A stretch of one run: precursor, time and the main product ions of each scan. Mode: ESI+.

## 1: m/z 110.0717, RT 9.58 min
m/z | 85.188 | 108.253 | 110.069
Height | 4 | 12 | 100

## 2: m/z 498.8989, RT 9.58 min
m/z | 226.949 | 226.997 | 227.985 | 240.927 | 294.940 | 300.890 | 322.870 | 341.881 | 362.934 | 390.859 | 438.836 | 485.215 | 497.285
Height | 100 | 15 | 34 | 26 | 12 | 32 | 51 | 15 | 16 | 63 | 14 | 5 | 10

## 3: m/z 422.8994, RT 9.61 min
m/z | 90.972 | 222.914 | 223.899 | 240.921 | 241.915 | 256.890 | 284.815 | 295.944 | 300.893 | 308.907 | 320.867 | 360.851 | 376.891 | 378.867
Height | 30 | 53 | 36 | 100 | 30 | 37 | 31 | 38 | 48 | 60 | 29 | 46 | 60 | 41

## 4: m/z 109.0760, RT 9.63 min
m/z | 108.107 | 109.074
Height | 14 | 100

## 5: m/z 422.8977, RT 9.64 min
m/z | 179.116 | 216.929 | 222.909 | 226.947 | 240.921 | 280.914 | 287.142 | 308.906 | 327.025 | 342.848 | 360.838 | 377.890 | 378.865 | 421.256
Height | 23 | 17 | 39 | 32 | 100 | 20 | 27 | 54 | 16 | 25 | 20 | 16 | 22 | 20

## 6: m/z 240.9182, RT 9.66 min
m/z | 111.120 | 158.971 | 196.977 | 198.225 | 199.223 | 239.115
Height | 79 | 50 | 39 | 63 | 54 | 100

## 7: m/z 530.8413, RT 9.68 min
m/z | 177.975 | 226.959 | 240.918 | 260.971 | 291.117 | 316.902 | 346.024 | 356.830 | 380.828 | 434.079 | 436.850 | 481.961 | 498.774 | 510.299
Height | 38 | 100 | 28 | 49 | 25 | 25 | 30 | 27 | 26 | 28 | 28 | 26 | 32 | 29

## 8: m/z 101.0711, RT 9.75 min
m/z | 100.067 | 101.071 | 101.108
Height | 2 | 100 | 10

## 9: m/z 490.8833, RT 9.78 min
m/z | 184.892 | 216.922 | 226.948 | 231.098 | 240.916 | 244.898 | 308.913 | 312.869 | 322.865 | 366.839 | 400.841 | 422.895 | 444.880 | 489.300
Height | 23 | 35 | 24 | 29 | 100 | 24 | 29 | 37 | 25 | 25 | 32 | 26 | 28 | 28

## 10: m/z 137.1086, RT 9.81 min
m/z | 136.079 | 137.108
Height | 7 | 100

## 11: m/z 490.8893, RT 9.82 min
m/z | 216.902 | 240.918 | 280.915 | 308.907 | 345.859 | 360.853 | 376.893 | 376.959 | 398.793 | 428.812 | 429.891 | 444.884 | 489.335 | 489.378
Height | 17 | 100 | 19 | 14 | 24 | 24 | 69 | 18 | 14 | 13 | 23 | 42 | 18 | 22

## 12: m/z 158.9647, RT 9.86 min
m/z | 90.977
Height | 100

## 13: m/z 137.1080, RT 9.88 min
m/z | 109.076
Height | 100

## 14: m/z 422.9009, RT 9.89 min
m/z | 198.010 | 222.906 | 226.954 | 240.919 | 252.877 | 280.913 | 308.908 | 320.867 | 332.888 | 342.840 | 352.956 | 376.891 | 380.384 | 421.202
Height | 10 | 17 | 17 | 100 | 10 | 20 | 34 | 19 | 11 | 13 | 11 | 53 | 10 | 17

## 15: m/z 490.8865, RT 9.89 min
m/z | 158.965 | 222.909 | 240.918 | 252.875 | 280.996 | 308.901 | 312.883 | 342.843 | 354.972 | 376.886 | 390.915 | 410.827 | 416.895 | 421.143
Height | 41 | 100 | 95 | 30 | 48 | 57 | 31 | 36 | 31 | 58 | 31 | 31 | 39 | 33

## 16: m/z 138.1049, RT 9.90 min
m/z | 122.064 | 138.103
Height | 15 | 100

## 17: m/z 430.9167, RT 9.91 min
m/z | 90.976 | 158.963 | 226.951 | 278.916 | 300.874 | 322.865 | 337.335 | 362.233 | 368.882 | 376.831 | 383.883 | 411.171 | 429.245 | 429.274
Height | 22 | 10 | 100 | 18 | 12 | 10 | 14 | 12 | 16 | 19 | 9 | 11 | 8 | 9

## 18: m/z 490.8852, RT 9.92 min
m/z | 158.966 | 222.907 | 240.918 | 242.917 | 308.905 | 312.881 | 314.874 | 322.863 | 330.875 | 376.892 | 400.839 | 401.833 | 428.850 | 444.872
Height | 38 | 73 | 100 | 72 | 62 | 37 | 44 | 34 | 42 | 44 | 69 | 37 | 36 | 48

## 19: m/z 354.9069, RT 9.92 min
m/z | 80.948 | 180.966 | 215.126 | 218.074 | 218.928 | 222.915 | 240.916 | 242.919 | 305.005 | 308.904 | 312.124 | 337.862 | 338.876 | 353.154
Height | 5 | 13 | 22 | 19 | 15 | 44 | 64 | 23 | 15 | 100 | 23 | 20 | 48 | 18

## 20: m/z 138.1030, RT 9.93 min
m/z | 137.082 | 137.107 | 137.982 | 138.065 | 138.104
Height | 11 | 58 | 18 | 9 | 100

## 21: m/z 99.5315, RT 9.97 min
m/z | 79.018 | 82.023 | 85.075 | 88.003 | 88.023 | 90.012 | 91.017 | 96.010 | 97.029
Height | 16 | 3 | 2 | 2 | 100 | 2 | 2 | 2 | 77

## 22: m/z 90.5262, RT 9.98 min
m/z | 78.998 | 79.019 | 80.018 | 86.996 | 88.023 | 88.124
Height | 5 | 40 | 12 | 6 | 100 | 4

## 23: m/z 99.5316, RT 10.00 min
m/z | 79.018 | 80.990 | 82.017 | 84.952 | 87.007 | 87.954 | 88.000 | 88.023 | 89.022 | 90.009 | 96.009 | 97.029
Height | 37 | 5 | 2 | 2 | 9 | 2 | 4 | 100 | 3 | 3 | 3 | 85

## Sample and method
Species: Homo sapiens
Acquired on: maXis
Method: C18 reverse phase, ESI positive, maXis
Clinical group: healthy
Extract: ethanol-water 1:1
Material: facial skin swab
Title: Shiseido skin samples
